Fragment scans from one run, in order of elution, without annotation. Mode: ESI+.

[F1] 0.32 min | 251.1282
59.0499	24
81.0706	27
84.9602	27
93.0705	22
95.0859	35
98.9846	23
107.0858	30
109.1012	25
121.0649	21
121.1016	37
133.1015	21
135.0809	20
135.1171	24
145.1018	32
147.1169	20
149.0963	33
163.0757	31
163.1124	29
173.0961	21
177.0904	32
191.0701	51
191.1065	58
205.1218	37
219.1013	21
227.9252	20
232.9273	34
233.1167	27
251.1247	100

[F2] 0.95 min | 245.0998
72.0814	100
245.0989	25

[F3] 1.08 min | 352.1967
74.0607	61
83.0498	16
84.0450	12
85.0290	23
86.0605	14
87.0446	13
88.0761	28
95.0497	18
98.0605	40
99.0444	14
100.0760	15
102.0554	17
110.0606	16
111.0445	14
112.0761	28
116.0710	17
118.0866	52
128.0707	15
132.1022	22
142.0865	18
146.0814	19
160.0969	59
174.1127	100
188.1282	12
320.1337	36
334.1440	12
334.1868	15
352.1944	100

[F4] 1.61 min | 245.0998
56.9655	4
67.0549	3
70.0659	2
72.0815	5
83.0498	3
84.0450	2
84.0814	3
86.0971	5
93.0704	3
95.0496	3
102.0554	2
111.0444	3
123.0920	2
125.0600	3
138.0549	2
143.0863	3
144.0656	4
146.0811	3
149.1329	3
157.1014	3
171.0802	3
185.0749	3
185.0956	4
199.1117	3
217.0867	2
227.1063	3
227.1408	2
245.0984	100

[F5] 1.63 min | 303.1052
69.0342	1
70.0657	1
72.0814	1
74.0607	1
84.0449	1
86.0968	1
98.0604	1
102.0551	1
109.0649	1
110.0603	1
122.0603	1
124.0760	1
126.0552	1
128.0708	2
152.0709	1
167.0823	2
180.1021	2
186.0224	2
203.1109	1
209.0926	1
243.1364	1
257.0584	1
271.1295	2
275.1015	1
285.0905	1
285.1198	1
285.1472	1
303.1047	100

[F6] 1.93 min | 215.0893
56.9656	4
72.0814	5
74.0972	6
81.0706	5
84.0450	10
84.9602	4
86.0971	5
95.0498	5
104.0711	9
109.0653	5
119.0857	7
123.0807	9
133.1013	5
137.0596	5
137.0964	7
141.0551	4
151.0751	4
155.0727	5
155.0831	5
159.0807	4
169.1016	4
171.0329	4
173.0958	4
187.0749	5
187.1105	4
189.0439	10
198.1126	5
215.0893	100

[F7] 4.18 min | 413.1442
69.0341	41
70.0657	39
109.0650	38
123.0805	40
125.0600	40
167.0701	37
173.0960	37
199.1120	41
201.0911	41
203.0701	38
217.0858	39
227.1065	38
229.0857	40
231.1019	43
243.1009	40
245.1175	41
257.0797	39
261.1119	38
271.0962	49
289.1069	53
317.0993	54
331.1178	61
335.1146	62
349.1307	73
363.1120	51
377.1243	52
381.1241	65
395.1345	100

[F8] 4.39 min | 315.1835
86.0969	6
93.0705	6
95.0498	6
100.0762	11
109.0652	8
111.0446	6
123.0811	7
157.1011	6
159.0804	6
163.0757	6
173.0961	8
199.1115	7
213.0916	7
223.1139	7
225.1274	6
227.1056	10
241.0846	7
241.1224	11
255.1018	8
261.1968	6
269.1194	13
269.1529	6
279.2065	11
283.1063	8
287.1288	6
297.1153	8
297.1773	7
315.1818	100

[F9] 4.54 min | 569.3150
69.0343	3
70.0659	6
72.0816	3
83.0499	2
84.0449	2
84.0815	3
86.0973	4
95.0496	4
102.0555	2
109.0653	2
111.0447	2
116.0713	3
121.0652	2
123.0446	2
125.0605	3
127.0392	2
129.1030	2
144.0658	2
151.0757	2
167.0711	3
175.0764	2
177.0553	2
179.0704	2
191.0702	2
199.0764	2
533.1910	3
551.2012	4
569.3177	100

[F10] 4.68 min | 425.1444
83.0496	12
95.0496	13
157.1012	12
159.0805	12
173.0965	13
201.0910	15
213.0912	12
229.1229	13
231.1017	12
243.1023	13
273.1128	18
287.0923	15
287.1285	12
301.1079	22
315.1244	14
319.1193	12
329.1035	18
343.1178	14
347.1132	18
361.1286	20
365.1243	17
375.1104	12
379.1403	17
389.1246	12
393.1204	24
407.1294	26
407.1812	15
425.1401	100

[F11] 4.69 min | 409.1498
109.0651	10
120.0807	10
201.0912	10
215.1068	11
227.1068	12
229.1222	12
241.0858	11
243.0999	16
243.1380	10
253.1223	10
257.1173	15
267.1013	10
271.0966	14
285.1120	16
299.1276	12
303.1251	10
313.1069	12
317.1056	10
327.1235	11
331.1183	18
345.1353	14
349.1360	15
359.1183	11
363.1451	15
373.1278	14
377.1314	17
391.1433	27
409.1496	100

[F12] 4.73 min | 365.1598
157.1011	16
173.0963	20
199.0758	15
201.0911	18
203.1066	15
213.0913	19
215.1066	17
227.1062	20
231.1004	22
241.0859	15
241.1218	19
259.0942	21
259.1318	18
273.1113	21
287.0923	18
287.1292	16
301.1121	18
301.1393	18
305.1049	24
305.1431	15
319.1187	27
319.1555	17
329.1392	14
333.1027	22
333.1433	28
347.1102	21
347.1536	34
365.1650	100

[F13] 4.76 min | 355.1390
95.0497	44
119.0859	55
131.0855	45
161.0962	56
163.0756	42
173.0963	62
175.0756	80
177.0907	43
185.0961	46
189.0906	67
191.0704	49
201.0913	44
203.0703	49
203.1073	69
213.0910	49
217.0854	75
231.1019	100
245.1163	57
249.1091	53
259.0966	79
277.1083	80
291.1235	59
295.1727	82
305.1031	50
309.1360	52
319.1187	60
323.1185	79
337.1279	83

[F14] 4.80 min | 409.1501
83.0496	12
175.0753	10
199.1116	10
201.0907	11
211.1114	10
213.0907	10
215.1066	13
227.1065	10
229.0857	10
243.1016	15
257.1177	12
271.0953	14
285.1125	17
299.1289	10
303.0866	9
303.1235	15
313.1074	15
327.1227	11
331.1200	18
345.1341	21
349.1333	16
359.1180	10
363.1459	19
373.1263	13
377.1312	19
377.1721	10
391.1421	23
409.1496	100

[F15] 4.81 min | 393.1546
173.0965	12
199.1120	15
201.0912	11
213.0920	11
215.1075	13
227.1069	17
241.0857	13
241.1221	13
255.1020	13
259.0958	14
269.1178	15
273.1133	12
283.1331	11
287.0934	11
287.1290	13
301.1139	11
301.1430	12
311.1278	12
315.1247	14
329.1389	21
333.0991	10
333.1382	19
343.1234	10
347.1519	18
357.1337	11
361.1370	22
375.1472	31
393.1584	100

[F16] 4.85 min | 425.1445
177.0911	56
189.0915	50
201.0914	50
213.0913	54
215.1069	54
227.1064	52
229.0858	52
231.1018	60
257.1174	49
259.0952	69
269.0809	54
273.1115	66
287.0923	52
301.1079	91
315.0876	53
315.1228	60
329.1031	58
333.1012	51
343.1187	59
347.1096	89
361.1254	72
365.1230	80
375.1092	50
379.1414	73
389.1243	64
393.1172	68
407.1275	100
407.1776	65

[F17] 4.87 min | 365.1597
173.0962	20
187.1127	18
189.0911	18
199.0752	18
213.0905	21
215.1069	25
217.0856	20
227.1064	26
231.0994	21
241.0857	23
241.1221	27
245.1189	22
259.0943	28
259.1304	20
273.1156	27
287.0924	25
287.1291	21
301.1098	25
301.1423	27
305.1047	22
305.1472	47
319.1190	33
319.1555	20
333.1032	24
333.1430	37
347.1122	30
347.1546	34
365.1641	100

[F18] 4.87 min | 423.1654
83.0497	16
215.1068	15
217.0854	15
227.1066	16
243.1009	17
257.0807	14
257.1166	15
271.0962	15
281.1168	18
299.0918	14
299.1277	19
317.1034	14
317.1384	14
327.1232	22
331.1210	16
345.0967	15
345.1346	25
359.1131	15
359.1524	21
363.1465	14
373.1322	21
377.1186	18
387.1491	17
391.1063	18
391.1517	28
405.1185	26
405.1639	42
423.1695	100

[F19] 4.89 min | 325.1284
109.0650	16
119.0855	18
135.0806	17
147.0808	15
157.1012	17
159.0806	22
163.0757	15
173.0964	23
175.0760	17
175.1122	16
177.0910	25
187.0753	25
191.0694	16
191.1064	25
201.0912	29
203.1063	18
205.0860	29
215.1067	20
219.1009	39
229.0859	21
233.0784	20
233.1158	25
247.0954	36
261.1113	31
265.1055	27
279.1203	32
307.1172	37
325.1259	100

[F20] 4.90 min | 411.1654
109.0652	66
175.0753	67
187.0754	68
199.0759	68
201.0911	63
213.0916	63
217.0862	75
227.1068	64
231.1019	64
241.0861	60
241.1232	88
255.1024	64
259.0968	85
269.1169	72
273.1117	79
287.1284	98
315.1222	77
319.1190	69
329.1389	65
333.0979	77
333.1322	84
347.1473	69
351.1476	70
361.1321	65
375.1447	71
379.1036	78
379.1491	100
393.1646	83

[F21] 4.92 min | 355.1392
109.0650	52
119.0857	45
135.0803	51
147.0806	52
161.0961	49
173.0962	55
175.0748	49
177.0902	46
189.0909	73
203.1068	63
205.0856	47
213.0916	46
217.0856	77
217.1211	49
231.1016	90
235.0930	45
245.1172	46
259.0962	86
263.0924	49
273.1121	52
277.1100	100
291.1230	60
295.1231	48
305.1068	57
309.1420	87
319.1175	55
323.1210	89
337.1323	72

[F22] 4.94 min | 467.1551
69.0341	44
83.0497	62
95.0497	59
116.0707	45
120.0809	49
161.0597	45
176.0923	48
197.0963	51
215.1067	45
225.0912	45
227.1065	51
259.0968	49
283.0974	57
311.0909	46
325.1065	54
329.1047	48
343.1169	71
361.1318	60
371.1093	75
375.1471	47
389.1228	71
403.1418	49
407.1389	50
417.1227	56
421.1523	58
435.1293	86
449.1365	100
449.1908	55

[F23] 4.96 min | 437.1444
109.0651	6
159.0806	6
215.1066	6
227.1063	7
239.1068	8
241.1219	7
271.0966	7
285.1125	9
297.1122	7
299.1278	8
313.1074	13
313.1446	7
317.1031	6
327.1242	7
331.1178	9
341.1019	7
345.1367	9
359.1140	14
373.1284	11
377.1263	8
387.1496	7
391.1384	9
401.1651	9
405.1195	13
405.1659	8
419.1264	16
419.1874	14
437.1380	100

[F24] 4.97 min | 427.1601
83.0498	18
95.0496	21
109.0651	22
153.0546	19
161.0965	20
163.0759	18
187.0760	18
201.0910	23
203.0705	19
217.0861	21
243.1020	30
257.1176	19
261.1126	19
271.0986	25
285.1120	20
289.1077	18
303.1229	24
313.1076	18
317.1022	19
331.1185	34
335.1144	20
349.1302	21
363.1461	32
377.1266	28
391.1403	19
395.1406	35
409.1574	26
427.1547	100

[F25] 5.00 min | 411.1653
109.0650	70
159.0804	63
173.0961	77
187.1121	73
189.0910	73
199.1121	64
209.9728	93
213.0908	63
215.1069	70
227.1069	73
231.1019	70
243.1016	76
245.1174	62
255.1021	77
259.0967	70
269.1175	76
273.1129	84
287.1277	73
301.1069	64
315.1233	100
333.1344	100
361.1317	70
365.1220	67
375.1434	66
379.1022	63
379.1493	91
393.1158	61
393.1634	97

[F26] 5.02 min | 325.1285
83.0498	13
135.0809	14
145.1010	15
149.0963	15
159.0807	21
161.0964	16
163.0753	18
173.0964	21
177.0911	20
187.0754	17
189.0912	14
191.0693	14
191.1068	18
201.0910	23
203.1068	14
205.0853	22
219.1009	32
229.0866	18
233.0788	14
233.1148	15
247.0953	31
261.1116	24
265.1160	28
279.1239	21
289.1079	15
293.1008	19
307.1198	21
325.1273	100

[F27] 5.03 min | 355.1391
83.0498	44
109.0654	44
119.0857	41
145.1012	41
159.0806	47
163.0756	45
173.0961	48
177.0913	45
187.1123	41
189.0910	58
201.0909	41
203.0698	46
203.1068	56
213.0914	44
217.0862	63
231.1013	91
245.0795	45
249.1101	57
259.0965	73
273.1135	44
277.1045	92
291.1248	82
305.1019	54
319.1192	43
319.2382	78
323.1254	63
337.1302	61
337.2495	100

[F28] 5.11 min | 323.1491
131.0857	20
145.1014	26
147.0806	21
157.1013	20
159.0807	23
161.0964	27
173.0964	35
175.0755	31
175.1117	25
189.0913	37
199.1121	21
201.0913	22
203.0703	28
203.1064	33
217.0858	41
217.1213	37
227.1069	20
231.1006	34
245.0797	31
245.1165	34
259.1329	32
263.0888	32
277.1076	28
277.1436	31
291.0870	21
291.1333	39
305.1403	48
323.1527	100

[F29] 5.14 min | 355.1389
83.0496	50
95.0494	55
109.0651	59
157.1009	54
161.0965	48
173.0963	68
175.0755	71
177.0910	51
189.0914	80
191.1066	52
203.0703	55
203.1071	97
205.0854	49
217.0856	84
231.1012	90
235.0939	57
245.0800	58
245.1160	51
249.1090	66
259.0952	77
273.1116	47
277.1053	100
291.1230	82
295.1187	62
305.1032	69
309.1464	56
323.1162	60
337.1267	69

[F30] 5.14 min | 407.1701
159.0806	17
215.1068	17
227.1077	23
229.1220	15
241.1223	20
255.1015	16
269.1171	17
273.1125	20
283.0966	16
287.1290	15
301.1084	18
311.1275	20
315.1242	20
329.1054	21
329.1351	18
343.1230	19
343.1528	21
347.1123	20
357.1383	15
361.1283	18
361.1664	15
371.0847	29
371.1506	15
375.1078	19
375.1577	21
389.1155	18
389.1670	29
407.1740	100

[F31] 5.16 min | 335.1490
81.0705	9
93.0703	8
107.0858	10
143.0162	9
145.1015	9
157.1013	8
159.1171	8
173.0966	9
173.1327	13
187.1118	10
201.0909	13
215.1066	14
229.0851	13
229.1216	15
243.1003	11
243.1374	11
247.0948	9
257.0798	8
257.1180	11
271.1332	14
275.0944	8
275.1304	11
289.1078	9
289.1440	16
299.1669	9
303.1326	18
317.1407	17
335.1477	100

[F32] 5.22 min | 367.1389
145.1013	15
159.0804	15
163.0754	16
173.0959	16
187.0748	15
201.0909	28
203.1062	16
215.1067	21
219.1007	18
229.0853	18
229.1219	17
243.1018	28
245.1174	15
247.0954	18
257.1163	15
261.1113	22
271.0966	23
275.1296	16
285.1117	15
289.1071	31
303.1235	28
317.1033	17
321.1341	25
331.1228	15
331.1500	15
335.1181	25
349.1283	27
367.1377	100

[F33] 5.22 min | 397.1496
95.0496	14
109.0652	16
187.1117	15
189.0909	17
203.1068	17
213.0912	21
215.1064	15
217.0860	15
227.1072	18
231.1017	20
241.0860	13
243.1010	13
245.1163	19
255.1007	19
259.0955	24
273.1118	26
277.1077	13
291.1236	14
301.1072	21
305.1036	14
319.1186	22
333.1355	19
337.1273	17
351.1460	15
361.1277	18
365.1277	21
379.1385	28
397.1471	100

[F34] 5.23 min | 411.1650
173.0964	54
189.0913	54
201.0916	63
203.1070	54
213.0904	70
227.1074	62
231.1015	80
241.1223	56
243.1017	54
245.0814	54
245.1177	61
255.1024	65
259.0972	55
269.1169	54
273.1130	56
287.0924	56
287.1285	81
315.1233	73
319.1189	61
329.1385	57
333.1350	78
347.1537	78
361.1323	59
365.1231	58
365.1622	53
375.1438	56
379.1448	72
393.1595	100

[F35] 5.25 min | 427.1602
69.0341	19
95.0496	24
109.0655	22
135.0805	19
167.0704	19
173.0952	22
187.1118	19
215.1067	19
217.0857	24
243.1020	22
257.0817	22
257.1179	20
271.0969	19
271.1324	19
285.1117	27
303.1247	21
317.1027	24
331.1176	29
335.1147	22
349.1299	32
359.1111	21
363.1470	28
367.1454	23
377.1249	32
391.1394	19
395.1377	23
409.1521	26
427.1556	100

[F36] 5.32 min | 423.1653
83.0496	15
109.0651	14
197.0967	14
201.0910	15
215.1074	15
229.0855	14
239.1072	14
241.1224	16
243.1018	13
257.1177	14
271.0969	18
271.1329	13
281.1169	15
285.1128	17
299.0921	13
299.1277	24
317.1388	15
327.1229	19
331.1188	16
345.1343	23
359.1523	20
363.1473	15
373.1306	19
387.1446	15
391.1044	13
391.1497	22
405.1573	34
423.1658	100

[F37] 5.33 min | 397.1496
109.0652	14
173.0956	17
201.0905	17
203.0707	16
203.1069	17
213.0915	20
215.1064	18
217.0864	19
227.1071	16
229.1229	14
231.1014	15
241.0853	14
245.1174	16
259.0972	16
259.1337	14
273.1128	20
287.0921	15
291.1244	17
301.1075	28
319.1174	32
333.1349	18
337.1345	18
347.1132	15
351.1438	18
361.1267	14
365.1246	17
379.1365	26
397.1472	100

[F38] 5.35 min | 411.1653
109.0652	20
159.0804	20
177.0910	21
189.0904	24
201.0911	21
213.0914	21
227.1078	27
231.1019	19
241.1230	19
243.1015	20
245.1169	26
255.1012	24
259.0965	23
273.1122	26
287.1273	40
301.1065	19
301.1433	20
315.1229	28
319.1155	27
333.1342	33
343.1193	22
347.1519	27
351.1454	25
361.1300	22
375.1451	32
379.1457	33
393.1580	32
411.1710	100

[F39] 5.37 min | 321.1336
143.0857	37
145.1012	35
157.1013	49
159.0806	45
159.1168	40
171.1169	38
173.0964	61
187.0758	40
187.1117	53
189.0911	35
197.0964	36
201.0910	70
201.1276	37
215.0707	34
215.1065	100
217.1214	34
229.0861	40
229.1222	61
233.1163	50
243.1009	77
257.1171	56
261.1140	79
275.1287	79
279.1345	69
285.1500	38
289.1149	62
303.1244	81
303.1603	45

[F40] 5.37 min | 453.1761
83.0496	61
109.0652	72
119.0859	61
121.0649	55
125.0598	57
175.0752	55
201.0911	67
213.0907	65
227.1066	56
241.1214	57
255.1020	58
269.1170	64
273.1115	63
287.1273	58
311.1273	62
315.1230	71
329.1009	59
329.1386	80
347.1496	55
357.1338	85
375.1473	100
389.1604	64
393.1573	73
403.1410	56
407.1779	55
417.1559	65
421.1613	97
435.1732	92

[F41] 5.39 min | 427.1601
83.0497	52
95.0494	55
125.0599	47
157.1014	50
159.0805	54
175.0751	53
187.0756	53
189.0911	53
199.1120	50
201.0912	56
217.0857	56
229.0853	48
243.1021	75
247.0966	48
261.1123	50
271.0956	71
275.0915	52
285.1115	77
289.1069	54
303.1233	70
313.1070	51
317.1024	47
331.1175	100
349.1291	71
359.1125	51
367.1431	56
377.1264	52
395.1418	68

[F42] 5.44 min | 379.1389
159.0806	10
189.0906	10
213.0914	12
215.1065	11
227.1068	12
231.1008	10
241.0851	10
241.1223	10
245.1157	11
255.1012	12
255.1370	11
259.0959	14
273.1122	19
283.1010	10
283.1280	10
287.0916	9
287.1279	15
301.1071	17
301.1439	12
315.1227	12
315.1588	10
319.1197	10
333.1340	18
343.1545	9
347.1176	11
361.1254	22
361.1691	14
379.1374	100

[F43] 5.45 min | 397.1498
83.0497	12
109.0651	13
147.0806	12
201.0914	14
203.1064	13
213.0923	17
215.1066	16
217.0861	13
227.1070	14
231.1012	17
241.0858	12
241.1222	12
245.0810	15
245.1161	16
255.1022	13
259.0960	25
273.1124	17
287.1284	13
291.1236	14
301.1072	15
319.1186	23
333.1332	15
337.1286	15
347.1133	16
351.1454	16
365.1245	22
379.1329	15
397.1451	100

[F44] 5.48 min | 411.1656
83.0497	17
123.0809	19
159.0807	24
189.0912	19
201.0913	22
203.0704	18
213.0914	22
215.1064	24
217.0858	22
227.1073	30
231.1021	18
241.1217	22
245.1169	27
255.1020	17
259.0970	17
269.1180	18
273.1121	23
287.1281	22
301.1082	20
315.1229	33
329.1383	18
333.0969	18
333.1343	29
347.1546	23
361.1307	26
379.1463	18
393.1576	27
411.1701	100

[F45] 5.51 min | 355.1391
83.0498	62
95.0495	45
109.0651	52
119.0858	63
147.0807	46
157.1017	45
161.0964	51
165.0911	44
173.0957	44
175.0751	63
177.0912	46
187.1116	48
189.0910	74
201.0909	44
203.1070	69
207.1017	46
217.0866	88
231.1020	94
233.1159	43
245.0811	59
249.1094	63
259.0966	78
263.0929	53
277.1054	100
291.1240	56
295.1246	49
305.1023	58
337.1285	62

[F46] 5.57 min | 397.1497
81.0706	27
109.0652	39
114.0917	31
141.0910	48
175.0757	15
185.0965	14
189.0915	17
201.0907	16
217.0858	16
227.1066	17
231.1018	21
241.0859	16
245.0810	16
245.1175	18
255.1017	15
259.0961	18
273.1126	24
287.0914	16
287.1284	14
291.1240	14
301.1077	23
305.1039	15
319.1182	26
333.1344	25
351.1435	16
365.1229	17
379.1371	23
397.1456	100

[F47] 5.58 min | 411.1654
83.0497	16
147.0805	16
159.0806	20
189.0906	19
213.0911	19
215.1062	16
227.1065	18
231.1014	20
241.0858	20
241.1225	17
245.1179	25
255.1021	23
259.1327	17
269.1173	18
273.1122	19
287.1276	24
301.1075	19
315.1223	30
319.1193	18
333.1339	25
347.1496	18
351.1467	18
361.1302	24
365.1626	22
375.1442	18
379.1458	24
393.1571	36
411.1711	100

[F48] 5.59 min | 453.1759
81.0340	33
95.0495	18
109.0652	15
127.0393	45
153.0546	17
191.0699	14
215.1066	14
218.9572	35
227.1067	15
243.0673	17
255.1016	15
273.1122	15
283.0967	17
297.1110	15
311.1278	19
329.1382	15
343.1169	14
357.1332	21
361.1284	18
375.1480	20
387.0003	15
389.1600	15
403.1401	18
417.1534	14
421.1116	17
421.1609	20
435.1667	32
453.1820	100

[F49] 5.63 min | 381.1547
109.0651	12
171.1175	12
173.0961	13
187.1121	14
201.0910	14
215.1068	23
217.0867	14
219.1018	15
229.0865	17
229.1226	21
243.1017	22
243.1383	15
257.1173	20
261.1113	14
271.0970	12
271.1310	13
275.1277	21
285.1117	15
289.1077	18
289.1385	14
303.1228	26
317.1411	14
321.1350	18
335.1509	21
345.1313	14
349.1333	23
363.1432	25
381.1530	100

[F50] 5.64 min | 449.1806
83.0497	9
107.0862	8
109.0653	10
227.1075	10
255.1025	9
265.1215	11
269.1175	10
283.0966	9
283.1330	8
293.1172	8
297.1120	11
297.1490	9
311.0922	9
311.1286	9
325.1074	8
343.1559	9
353.1370	12
357.1360	9
371.1136	8
371.1533	11
385.1690	13
389.1657	12
403.1837	12
413.1621	9
417.1187	11
417.1655	14
431.1757	24
449.1848	100

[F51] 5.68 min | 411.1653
109.0652	29
173.0960	30
185.0960	31
201.0911	31
213.0909	31
215.1070	30
217.0856	30
227.1068	36
229.1224	29
231.1010	35
245.0800	33
245.1164	39
255.1016	28
259.0967	39
269.1174	34
273.1117	39
287.1279	54
301.1072	34
315.1228	41
319.1176	33
333.1342	52
347.1513	35
351.1464	28
361.1293	31
365.1629	33
379.1428	47
393.1600	52
411.1713	100

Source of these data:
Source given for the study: environmental samples
Method: laboratory 7
Extract: PPL solid-phase extraction
Material: algae extract 5% in marine DOM
Project: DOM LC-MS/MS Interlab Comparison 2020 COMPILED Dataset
